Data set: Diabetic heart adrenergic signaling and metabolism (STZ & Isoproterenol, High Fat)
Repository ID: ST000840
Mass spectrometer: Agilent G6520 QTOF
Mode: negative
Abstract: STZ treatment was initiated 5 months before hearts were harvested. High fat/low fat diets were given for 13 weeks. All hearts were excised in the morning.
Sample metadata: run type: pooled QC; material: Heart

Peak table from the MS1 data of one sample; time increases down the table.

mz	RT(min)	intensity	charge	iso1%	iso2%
322.261	1.99	1.9e3	-	-	-
436.240	1.99	1.8e3	-	-	-
434.225	1.99	1.6e3	-	-	-
451.160	1.99	1.6e3	-	-	-
402.279	1.99	1.5e3	-	-	-
586.325	1.99	1.4e3	-	-	-
511.292	1.99	1.2e3	-	-	-
115.033	1.99	1.1e3	-	-	-
384.239	1.99	1.1e3	-	-	-
591.295	1.99	1.1e3	-	-	-
545.278	1.99	9.9e2	-	-	-
323.186	1.99	9.7e2	-	-	-
693.947	1.99	9.5e2	-	-	-
455.292	1.99	9.3e2	-	-	-
711.282	2.01	4.2e3	1	42	-
307.248	2.01	3.0e3	-	-	-
108.989	2.01	2.8e3	-	-	-
341.196	2.01	2.7e3	-	-	-
447.118	2.01	2.3e3	-	-	-
168.056	2.01	2.1e3	-	-	-
419.263	2.01	2.1e3	-	-	-
418.261	2.01	1.9e3	-	-	-
297.111	2.01	1.7e3	-	-	-
85.024	2.01	1.7e3	-	-	-
308.274	2.01	1.7e3	-	-	-
345.264	2.01	1.6e3	-	-	-
324.273	2.01	1.5e3	-	-	-
662.262	2.01	1.5e3	1	59	-
553.178	2.01	1.4e3	-	-	-
145.039	2.01	9.8e2	-	-	-
667.293	2.03	4.5e3	1	39	17
528.286	2.03	3.3e3	-	-	-
144.037	2.03	2.3e3	-	-	-
341.200	2.03	2.2e3	-	-	-
441.263	2.03	1.8e3	-	-	-
407.145	2.03	1.8e3	-	-	-
459.298	2.03	1.5e3	-	-	-
278.117	2.03	1.4e3	-	-	-
343.208	2.03	1.3e3	-	-	-
485.264	2.03	1.2e3	-	-	-
501.267	2.03	8.7e2	-	-	-
311.222	2.04	4.2e3	1	27	-
277.202	2.04	3.8e3	1	23	-
405.282	2.04	1.2e3	-	-	-
366.320	2.04	1.1e3	-	-	-
265.097	2.06	2.9e3	-	-	-
483.236	2.06	2.4e3	-	-	-
662.252	2.06	1.6e3	-	-	-
385.158	2.06	1.4e3	-	-	-
786.551	2.06	1.4e3	-	-	-
170.018	2.06	1.2e3	-	-	-
313.234	2.06	1.1e3	-	-	-
319.123	2.06	1.1e3	-	-	-
565.186	2.06	9.9e2	-	-	-
217.106	2.06	9.5e2	-	-	-
585.185	2.06	9.4e2	-	-	-
227.189	2.07	4.5e3	-	-	-
287.147	2.07	2.5e3	-	-	-
297.228	2.07	2.3e3	-	-	-
295.220	2.07	2.3e3	-	-	-
473.361	2.07	1.8e3	-	-	-
134.040	2.07	1.6e3	-	-	-
518.295	2.07	1.4e3	-	-	-
705.966	2.07	9.7e2	-	-	-
636.241	2.07	9.0e2	-	-	-
239.225	2.09	2.8e3	-	-	-
279.108	2.09	2.6e3	-	-	-
123.004	2.09	2.2e3	-	-	-
600.294	2.09	1.6e3	-	-	-
529.287	2.09	1.4e3	-	-	-
251.189	2.09	1.4e3	-	-	-
225.171	2.09	1.4e3	-	-	-
254.207	2.09	1.1e3	-	-	-
601.212	2.09	1.0e3	-	-	-
794.284	2.09	9.5e2	-	-	-
599.211	2.11	3.6e3	-	-	-
163.052	2.11	2.3e3	-	-	-
332.253	2.11	2.0e3	-	-	-
306.238	2.11	1.9e3	-	-	-
223.150	2.11	1.2e3	-	-	-
647.591	2.11	1.2e3	-	-	-
793.283	2.11	1.1e3	-	-	-
205.148	2.11	8.9e2	-	-	-
642.550	2.12	4.8e3	1	46	-
314.070	2.12	4.4e3	-	-	-
699.492	2.12	4.3e3	-	-	-
91.016	2.12	3.5e3	-	-	-
285.086	2.12	3.1e3	1	28	-
311.278	2.12	3.0e3	-	-	-
193.062	2.12	2.1e3	-	-	-
660.237	2.12	1.8e3	-	-	-
359.101	2.12	1.7e3	-	-	-
263.103	2.12	1.7e3	-	-	-
477.328	2.12	1.6e3	-	-	-
419.330	2.12	1.2e3	-	-	-
343.301	2.12	1.2e3	-	-	-
474.366	2.12	1.1e3	-	-	-
715.565	2.12	9.3e2	-	-	-
313.291	2.12	9.0e2	-	-	-
371.052	2.14	2.2e3	-	-	-
